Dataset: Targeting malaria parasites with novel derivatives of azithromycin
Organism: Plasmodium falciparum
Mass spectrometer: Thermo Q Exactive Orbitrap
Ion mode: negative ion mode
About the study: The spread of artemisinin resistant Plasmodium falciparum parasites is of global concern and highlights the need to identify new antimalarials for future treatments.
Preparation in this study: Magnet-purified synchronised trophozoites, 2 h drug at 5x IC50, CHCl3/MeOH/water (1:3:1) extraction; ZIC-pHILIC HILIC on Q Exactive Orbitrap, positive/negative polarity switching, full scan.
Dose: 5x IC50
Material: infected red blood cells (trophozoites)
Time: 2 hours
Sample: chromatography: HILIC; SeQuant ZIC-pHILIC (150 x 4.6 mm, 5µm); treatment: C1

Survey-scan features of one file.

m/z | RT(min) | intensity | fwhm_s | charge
187.098 | 7.47 | 1.8e5 | 6 | -
213.114 | 7.47 | 1.5e5 | 5 | -
157.087 | 7.47 | 1.4e5 | 9 | -
482.331 | 7.47 | 1.3e5 | 5 | -
286.177 | 7.47 | 1.3e5 | 5 | -
226.108 | 7.48 | 2.9e5 | 3 | -
265.119 | 7.48 | 2.8e5 | 3 | -
189.113 | 7.48 | 2.8e5 | 5 | -
415.024 | 7.48 | 2.7e5 | 4 | -
498.258 | 7.48 | 2.4e5 | 3 | -
431.251 | 7.48 | 2.4e5 | 5 | -
169.098 | 7.48 | 2.2e5 | 5 | -
159.067 | 7.48 | 2.2e5 | 5 | -
227.140 | 7.50 | 2.7e5 | 5 | -
87.045 | 7.50 | 1.8e5 | 3 | -
117.056 | 7.50 | 1.8e5 | 4 | -
295.141 | 7.50 | 1.7e5 | 4 | -
258.146 | 7.50 | 9.1e4 | 4 | -
254.698 | 7.51 | 2.0e5 | 10 | -
565.951 | 7.51 | 1.1e5 | 4 | -
294.180 | 7.53 | 1.1e5 | 32 | -
115.001 | 7.53 | 9.9e4 | 9 | -
587.959 | 7.53 | 4.5e4 | 5 | -
821.573 | 7.54 | 9.2e4 | 5 | -
665.327 | 7.54 | 8.2e4 | 12 | -
343.662 | 7.56 | 5.2e4 | 3 | -
255.033 | 7.56 | 4.6e4 | 4 | -
688.331 | 7.57 | 9.3e4 | 13 | -
697.372 | 7.59 | 6.8e4 | 10 | -
238.109 | 7.61 | 4.4e4 | 17 | -
112.015 | 7.62 | 6.2e4 | 14 | -
454.317 | 7.62 | 4.3e4 | 9 | -
825.227 | 7.62 | 4.1e4 | 9 | -
125.900 | 7.64 | 1.1e5 | 58 | 1
652.791 | 7.64 | 7.6e4 | 24 | -
800.771 | 7.64 | 6.5e4 | 9 | -
705.798 | 7.64 | 5.8e4 | 10 | -
91.638 | 7.64 | 5.2e4 | 7 | -
992.687 | 7.64 | 4.9e4 | 18 | -
222.086 | 7.64 | 3.7e4 | 8 | -
344.036 | 7.65 | 4.4e4 | 5 | -
818.555 | 7.65 | 4.0e4 | 6 | -
255.033 | 7.67 | 4.6e4 | 4 | -
758.772 | 7.69 | 6.2e4 | 23 | -
864.728 | 7.69 | 5.6e4 | 12 | -
155.021 | 7.70 | 1.4e5 | 21 | -
348.888 | 7.70 | 1.2e5 | 31 | -
845.228 | 7.70 | 4.7e4 | 12 | -
725.807 | 7.70 | 4.6e4 | 17 | -
103.999 | 7.70 | 4.1e4 | 9 | -
272.018 | 7.70 | 3.4e4 | 6 | -
580.315 | 7.72 | 5.9e4 | 6 | -
630.834 | 7.72 | 5.1e4 | 8 | -
848.602 | 7.72 | 5.0e4 | 5 | -
1089.635 | 7.72 | 4.9e4 | 8 | -
171.139 | 7.72 | 4.2e4 | 20 | -
732.095 | 7.73 | 1.0e5 | 6 | -
100.973 | 7.73 | 5.0e4 | 11 | -
738.112 | 7.73 | 4.9e4 | 10 | -
122.025 | 7.73 | 4.6e4 | 20 | -
655.290 | 7.73 | 4.6e4 | 8 | -
813.736 | 7.73 | 4.6e4 | 10 | -
548.826 | 7.73 | 4.2e4 | 7 | -
122.952 | 7.73 | 4.1e4 | 6 | -
386.205 | 7.73 | 3.7e4 | 17 | -
833.744 | 7.75 | 9.6e4 | 15 | -
1003.669 | 7.75 | 7.0e4 | 10 | -
120.046 | 7.75 | 4.1e4 | 14 | -
526.836 | 7.77 | 1.9e5 | 18 | -
970.686 | 7.77 | 9.3e4 | 46 | -
780.759 | 7.77 | 8.3e4 | 25 | -
864.738 | 7.77 | 7.9e4 | 12 | -
295.406 | 7.77 | 7.8e4 | 7 | -
420.876 | 7.77 | 6.4e4 | 7 | -
412.221 | 7.77 | 5.4e4 | 9 | -
683.817 | 7.77 | 5.3e4 | 18 | -
154.087 | 7.77 | 5.1e4 | 23 | -
160.025 | 7.77 | 4.8e4 | 5 | -
714.815 | 7.77 | 4.5e4 | 8 | -
269.249 | 7.77 | 4.3e4 | 6 | -
1037.655 | 7.77 | 4.1e4 | 11 | -
228.908 | 7.77 | 4.0e4 | 13 | -
789.405 | 7.78 | 7.6e4 | 3 | -
641.825 | 7.78 | 7.0e4 | 16 | -
536.237 | 7.78 | 5.8e4 | 14 | -
746.754 | 7.78 | 5.8e4 | 16 | -
727.780 | 7.78 | 5.7e4 | 11 | -
91.639 | 7.78 | 5.5e4 | 11 | -
939.704 | 7.78 | 4.5e4 | 10 | -
798.800 | 7.78 | 4.5e4 | 12 | -
860.046 | 7.80 | 7.2e4 | 11 | -
838.057 | 7.80 | 7.0e4 | 24 | -
168.067 | 7.80 | 6.5e4 | 12 | -
325.904 | 7.80 | 5.9e4 | 8 | -
1116.639 | 7.80 | 5.5e4 | 15 | -
241.218 | 7.80 | 4.5e4 | 7 | -
417.976 | 7.80 | 4.5e4 | 8 | -
272.019 | 7.80 | 4.0e4 | 12 | -
282.253 | 7.80 | 3.5e4 | 19 | -
621.815 | 7.81 | 1.4e5 | 28 | -
610.824 | 7.81 | 1.2e5 | 7 | -
666.781 | 7.81 | 4.4e4 | 25 | -
227.202 | 7.83 | 5.5e4 | 14 | -
932.693 | 7.83 | 4.4e4 | 13 | -
107.934 | 7.83 | 3.9e4 | 5 | -
809.788 | 7.83 | 3.7e4 | 7 | -
813.733 | 7.85 | 6.2e4 | 13 | -
221.155 | 7.85 | 5.8e4 | 15 | -
469.278 | 7.85 | 5.1e4 | 6 | -
485.853 | 7.85 | 4.5e4 | 6 | -
739.761 | 7.85 | 4.2e4 | 27 | -
258.146 | 7.86 | 6.2e4 | 19 | -
873.381 | 7.86 | 5.0e4 | 13 | -
329.121 | 7.86 | 4.2e4 | 9 | -
579.275 | 7.86 | 3.8e4 | 13 | -
267.614 | 7.86 | 3.5e4 | 5 | -
199.171 | 7.88 | 5.5e4 | 25 | -
526.832 | 7.89 | 1.5e5 | 16 | -
739.262 | 7.89 | 8.1e4 | 8 | -
663.807 | 7.89 | 8.0e4 | 56 | -
301.102 | 7.89 | 5.4e4 | 18 | -
116.929 | 7.93 | 1.1e5 | 79 | -
330.107 | 7.93 | 7.9e4 | 18 | -
1142.618 | 7.93 | 7.4e4 | 12 | -
666.282 | 7.93 | 6.9e4 | 9 | -
614.801 | 7.93 | 5.0e4 | 6 | -
984.176 | 7.93 | 4.6e4 | 8 | -
239.102 | 7.93 | 4.6e4 | 17 | -
218.123 | 7.94 | 9.2e4 | 24 | -
769.769 | 7.94 | 9.2e4 | 14 | -
842.762 | 7.94 | 5.7e4 | 8 | -
966.010 | 7.94 | 4.3e4 | 10 | -
188.968 | 7.94 | 4.3e4 | 14 | -
289.129 | 7.96 | 1.2e5 | 21 | -
613.301 | 7.96 | 7.8e4 | 11 | -
309.129 | 7.96 | 7.7e4 | 21 | -
906.734 | 7.96 | 5.4e4 | 9 | -
580.815 | 7.96 | 5.2e4 | 29 | -
255.089 | 7.97 | 6.7e4 | 14 | -
811.761 | 7.97 | 5.4e4 | 11 | -
91.639 | 7.97 | 5.0e4 | 13 | -
672.824 | 7.97 | 3.6e4 | 15 | -
381.203 | 7.99 | 6.5e4 | 11 | -
944.021 | 7.99 | 4.9e4 | 12 | -
683.817 | 8.04 | 6.1e4 | 6 | -
165.039 | 8.04 | 4.4e4 | 8 | -
267.233 | 8.04 | 3.8e4 | 35 | -
115.040 | 8.05 | 1.2e5 | 14 | -
864.725 | 8.05 | 7.1e4 | 12 | -
666.077 | 8.05 | 5.0e4 | 6 | -
508.836 | 8.05 | 5.0e4 | 3 | -
648.118 | 8.05 | 4.5e4 | 14 | -
188.922 | 8.07 | 5.7e4 | 13 | -
633.298 | 8.07 | 5.2e4 | 20 | -
530.245 | 8.07 | 5.0e4 | 14 | -
655.084 | 8.09 | 9.2e4 | 5 | -
637.374 | 8.09 | 5.4e4 | 15 | -
652.815 | 8.10 | 9.9e4 | 14 | -
821.576 | 8.12 | 5.1e4 | 11 | -
264.117 | 8.13 | 2.8e5 | 16 | -
168.050 | 8.13 | 7.6e4 | 7 | -
451.305 | 8.13 | 6.6e4 | 17 | -
708.065 | 8.13 | 6.6e4 | 10 | -
122.977 | 8.13 | 4.8e4 | 13 | -
294.921 | 8.13 | 3.6e4 | 14 | -
200.088 | 8.15 | 6.2e4 | 21 | -
188.957 | 8.15 | 5.9e4 | 10 | -
679.361 | 8.15 | 5.3e4 | 8 | -
529.242 | 8.17 | 2.2e5 | 18 | -
719.353 | 8.17 | 2.1e5 | 12 | 1
694.806 | 8.17 | 1.8e5 | 5 | -
803.335 | 8.17 | 1.5e5 | 9 | 1
166.048 | 8.17 | 1.1e5 | 14 | -
792.244 | 8.17 | 8.7e4 | 9 | -
761.048 | 8.17 | 8.2e4 | 7 | -
678.397 | 8.17 | 7.8e4 | 6 | -
655.587 | 8.17 | 4.7e4 | 9 | -
166.950 | 8.17 | 4.7e4 | 7 | -
212.075 | 8.17 | 3.7e4 | 13 | -
401.183 | 8.18 | 1.1e5 | 23 | -
264.619 | 8.18 | 9.8e4 | 8 | -
716.789 | 8.20 | 9.6e4 | 10 | -
865.336 | 8.20 | 5.1e4 | 11 | -
783.464 | 8.21 | 6.5e4 | 5 | -
595.214 | 8.23 | 4.7e4 | 8 | -
652.789 | 8.25 | 7.0e4 | 10 | -
167.058 | 8.26 | 7.5e4 | 24 | -
648.119 | 8.28 | 5.8e4 | 13 | -
170.082 | 8.28 | 4.7e4 | 15 | -
825.228 | 8.29 | 7.0e4 | 12 | -
420.877 | 8.29 | 6.5e4 | 8 | -
91.639 | 8.29 | 5.9e4 | 11 | -
165.039 | 8.29 | 4.4e4 | 10 | -
895.367 | 8.29 | 4.4e4 | 10 | -
919.700 | 8.31 | 5.5e4 | 8 | -
560.316 | 8.32 | 8.5e4 | 5 | -
623.269 | 8.32 | 7.9e4 | 9 | -
705.798 | 8.34 | 9.3e4 | 23 | -
939.705 | 8.34 | 6.2e4 | 13 | -
311.131 | 8.34 | 6.1e4 | 17 | -
878.212 | 8.34 | 5.3e4 | 7 | -
666.782 | 8.34 | 4.1e4 | 12 | -
864.722 | 8.36 | 5.0e4 | 6 | -
655.291 | 8.36 | 4.8e4 | 7 | -
1037.656 | 8.36 | 4.7e4 | 4 | -
821.574 | 8.36 | 4.5e4 | 13 | -
758.777 | 8.37 | 9.3e4 | 25 | -
724.773 | 8.37 | 5.3e4 | 12 | -
700.482 | 8.37 | 4.5e4 | 15 | -
260.104 | 8.39 | 9.5e4 | 16 | -
826.730 | 8.39 | 8.7e4 | 8 | -
845.227 | 8.39 | 6.7e4 | 4 | -
1116.639 | 8.39 | 5.4e4 | 9 | -
87.009 | 8.39 | 4.0e4 | 18 | -
100.979 | 8.40 | 6.5e4 | 6 | -
341.183 | 8.40 | 5.5e4 | 7 | -
727.780 | 8.42 | 6.9e4 | 16 | -
1120.632 | 8.42 | 6.1e4 | 5 | -
580.814 | 8.42 | 5.2e4 | 10 | -
122.963 | 8.42 | 3.6e4 | 8 | -
515.851 | 8.44 | 1.2e5 | 35 | -
154.037 | 8.44 | 1.2e5 | 19 | -
739.262 | 8.44 | 7.6e4 | 22 | 2
100.998 | 8.44 | 5.7e4 | 5 | -
228.975 | 8.44 | 3.6e4 | 6 | -
621.815 | 8.45 | 1.5e5 | 98 | -
972.679 | 8.45 | 8.1e4 | 9 | -
822.752 | 8.45 | 6.7e4 | 21 | -
633.298 | 8.45 | 5.3e4 | 10 | -
630.835 | 8.45 | 5.0e4 | 6 | -
875.735 | 8.47 | 5.3e4 | 5 | -
789.783 | 8.47 | 5.2e4 | 20 | -
713.327 | 8.47 | 4.9e4 | 9 | -
992.691 | 8.48 | 5.4e4 | 13 | -
714.815 | 8.48 | 5.1e4 | 12 | -
898.209 | 8.48 | 4.9e4 | 11 | -
557.842 | 8.50 | 1.0e5 | 8 | -
866.716 | 8.50 | 8.0e4 | 25 | -
931.190 | 8.50 | 5.3e4 | 8 | -
661.450 | 8.52 | 5.8e4 | 11 | -
221.155 | 8.52 | 5.4e4 | 9 | -
599.833 | 8.53 | 8.2e4 | 13 | -
800.772 | 8.53 | 7.3e4 | 29 | -
236.106 | 8.53 | 6.8e4 | 11 | -
188.971 | 8.53 | 6.6e4 | 16 | -
825.227 | 8.53 | 4.9e4 | 13 | -
1071.975 | 8.53 | 4.5e4 | 9 | -
845.463 | 8.53 | 4.2e4 | 6 | -
188.911 | 8.55 | 6.5e4 | 10 | -
746.754 | 8.55 | 6.5e4 | 22 | -
853.754 | 8.55 | 6.5e4 | 12 | -
762.483 | 8.55 | 5.8e4 | 15 | -
122.952 | 8.55 | 5.4e4 | 12 | -
245.097 | 8.55 | 4.9e4 | 11 | -
228.895 | 8.55 | 3.7e4 | 8 | -
873.379 | 8.56 | 1.3e5 | 12 | -
91.639 | 8.56 | 6.3e4 | 16 | -
188.963 | 8.56 | 4.3e4 | 8 | -
168.050 | 8.58 | 6.9e4 | 4 | -
128.035 | 8.58 | 6.1e4 | 15 | -
580.316 | 8.58 | 6.0e4 | 8 | -
626.294 | 8.58 | 5.6e4 | 15 | -
522.268 | 8.58 | 5.3e4 | 10 | -
932.693 | 8.58 | 5.3e4 | 9 | -
739.432 | 8.58 | 5.1e4 | 7 | -
906.737 | 8.58 | 5.1e4 | 9 | -
548.826 | 8.58 | 4.6e4 | 7 | -
749.761 | 8.60 | 9.7e4 | 32 | -
322.118 | 8.60 | 8.5e4 | 9 | -
686.781 | 8.60 | 5.8e4 | 9 | -
672.826 | 8.60 | 5.6e4 | 9 | -
782.077 | 8.60 | 5.1e4 | 13 | -
838.058 | 8.61 | 7.6e4 | 10 | -
860.046 | 8.61 | 7.4e4 | 22 | -
845.226 | 8.61 | 6.8e4 | 9 | -
719.428 | 8.61 | 4.5e4 | 5 | -
684.108 | 8.61 | 4.2e4 | 9 | -
780.760 | 8.63 | 1.3e5 | 8 | -
813.735 | 8.63 | 1.1e5 | 11 | -
886.727 | 8.63 | 9.7e4 | 10 | -
121.030 | 8.63 | 7.7e4 | 8 | -
188.917 | 8.63 | 5.6e4 | 7 | -
961.690 | 8.63 | 4.5e4 | 7 | -
228.975 | 8.63 | 4.2e4 | 6 | -
244.130 | 8.64 | 1.5e5 | 34 | -
652.791 | 8.64 | 7.0e4 | 11 | -
100.978 | 8.64 | 5.5e4 | 9 | -
948.729 | 8.64 | 4.6e4 | 10 | -
207.150 | 8.64 | 4.6e4 | 10 | -
249.055 | 8.66 | 4.4e4 | 24 | -
301.139 | 8.68 | 8.0e4 | 16 | -
878.209 | 8.68 | 5.4e4 | 18 | -
213.125 | 8.69 | 1.8e5 | 33 | -
91.639 | 8.71 | 6.0e4 | 11 | -
213.115 | 8.71 | 4.6e4 | 25 | -
1014.672 | 8.72 | 2.9e5 | 159 | -
473.860 | 8.72 | 1.3e5 | 47 | -
666.280 | 8.72 | 1.1e5 | 5 | -
928.717 | 8.72 | 6.4e4 | 8 | -
689.452 | 8.72 | 6.1e4 | 8 | -
904.762 | 8.72 | 5.5e4 | 10 | -
96.970 | 8.74 | 5.1e4 | 6 | -
754.082 | 8.75 | 1.7e5 | 31 | -
686.279 | 8.75 | 8.4e4 | 10 | -
114.936 | 8.75 | 6.9e4 | 12 | -
724.772 | 8.77 | 6.8e4 | 12 | -
683.818 | 8.77 | 5.7e4 | 29 | -
845.728 | 8.77 | 5.5e4 | 12 | -
341.147 | 8.79 | 1.7e5 | 16 | -
789.403 | 8.79 | 1.2e5 | 20 | -
438.236 | 8.79 | 6.3e4 | 10 | -
144.981 | 8.79 | 6.0e4 | 4 | -
769.769 | 8.79 | 5.8e4 | 6 | -
227.202 | 8.79 | 5.2e4 | 10 | -
878.712 | 8.79 | 4.8e4 | 6 | -
295.405 | 8.80 | 1.1e5 | 13 | -
811.762 | 8.80 | 8.2e4 | 12 | -
864.733 | 8.80 | 8.2e4 | 20 | -
641.825 | 8.80 | 7.2e4 | 15 | -
717.443 | 8.80 | 5.2e4 | 13 | -
783.463 | 8.82 | 5.9e4 | 14 | -
643.797 | 8.83 | 1.1e5 | 31 | -
91.639 | 8.83 | 5.8e4 | 19 | -
648.118 | 8.83 | 5.6e4 | 13 | -
663.806 | 8.85 | 1.4e5 | 24 | -
707.769 | 8.85 | 1.2e5 | 5 | -
277.144 | 8.85 | 7.7e4 | 4 | -
182.010 | 8.85 | 7.3e4 | 8 | -
122.957 | 8.85 | 6.1e4 | 12 | -
906.736 | 8.85 | 5.7e4 | 9 | -
948.728 | 8.85 | 5.5e4 | 8 | -
683.770 | 8.85 | 5.4e4 | 11 | -
101.981 | 8.85 | 4.9e4 | 6 | -
504.860 | 8.88 | 7.5e4 | 6 | -
130.051 | 8.88 | 6.3e4 | 18 | -
725.806 | 8.88 | 5.4e4 | 7 | -
792.746 | 8.88 | 4.9e4 | 11 | -
499.253 | 8.90 | 1.0e5 | 20 | 1
167.058 | 8.90 | 7.6e4 | 12 | -
702.790 | 8.90 | 7.3e4 | 5 | -
188.916 | 8.90 | 5.6e4 | 8 | -
206.970 | 8.90 | 4.8e4 | 10 | -
228.969 | 8.90 | 4.5e4 | 7 | -
758.775 | 8.91 | 1.1e5 | 9 | -
684.109 | 8.91 | 6.2e4 | 3 | -
122.977 | 8.91 | 6.0e4 | 25 | -
939.702 | 8.91 | 5.9e4 | 4 | -
732.428 | 8.91 | 5.9e4 | 11 | -
1015.673 | 8.91 | 5.2e4 | 11 | -
747.789 | 8.93 | 8.7e4 | 41 | -
190.037 | 8.93 | 5.5e4 | 20 | -
833.743 | 8.96 | 1.0e5 | 37 | -
719.765 | 8.96 | 9.0e4 | 4 | -
190.954 | 8.96 | 4.3e4 | 15 | -
1142.618 | 8.98 | 6.0e4 | 5 | -
683.772 | 8.98 | 5.8e4 | 6 | -
516.332 | 8.98 | 5.7e4 | 11 | -
451.296 | 8.98 | 3.5e4 | 33 | -
873.378 | 8.99 | 8.7e4 | 8 | -
249.123 | 8.99 | 5.8e4 | 15 | -
895.367 | 9.01 | 1.1e5 | 21 | -
105.936 | 9.01 | 9.4e4 | 12 | -
557.294 | 9.01 | 6.5e4 | 9 | -
279.233 | 9.01 | 5.8e4 | 11 | -
122.958 | 9.01 | 5.7e4 | 9 | -
723.458 | 9.01 | 5.4e4 | 14 | -
401.370 | 9.03 | 2.2e5 | 83 | -
760.752 | 9.03 | 1.4e5 | 22 | -
442.863 | 9.03 | 8.4e4 | 11 | -
228.901 | 9.03 | 5.9e4 | 15 | -
188.969 | 9.04 | 1.0e5 | 9 | -
228.970 | 9.04 | 7.9e4 | 5 | -
122.983 | 9.04 | 7.7e4 | 7 | -
100.997 | 9.04 | 7.4e4 | 4 | -
188.906 | 9.04 | 6.6e4 | 4 | -
100.972 | 9.04 | 5.7e4 | 12 | -
412.220 | 9.06 | 2.4e5 | 22 | -
205.607 | 9.06 | 1.3e5 | 20 | -
134.047 | 9.06 | 7.5e4 | 6 | -
853.754 | 9.06 | 6.6e4 | 11 | -
695.465 | 9.07 | 7.1e4 | 11 | -
738.112 | 9.07 | 6.8e4 | 12 | -
580.315 | 9.09 | 8.6e4 | 9 | -
822.753 | 9.09 | 7.9e4 | 14 | -
103.999 | 9.09 | 5.0e4 | 4 | -
557.842 | 9.11 | 8.2e4 | 9 | -
972.681 | 9.11 | 8.2e4 | 20 | -
811.762 | 9.11 | 8.2e4 | 11 | -
630.833 | 9.11 | 6.3e4 | 23 | -
413.223 | 9.11 | 5.9e4 | 15 | -
614.801 | 9.11 | 5.8e4 | 35 | -
931.192 | 9.11 | 5.5e4 | 15 | -
241.217 | 9.11 | 5.4e4 | 6 | -
187.098 | 9.11 | 5.2e4 | 10 | -
655.290 | 9.11 | 5.0e4 | 16 | -
1001.333 | 9.12 | 8.2e4 | 3 | -
122.977 | 9.12 | 8.2e4 | 16 | -
772.244 | 9.12 | 7.5e4 | 11 | -
1120.633 | 9.12 | 6.1e4 | 10 | -
1089.635 | 9.12 | 5.8e4 | 10 | -
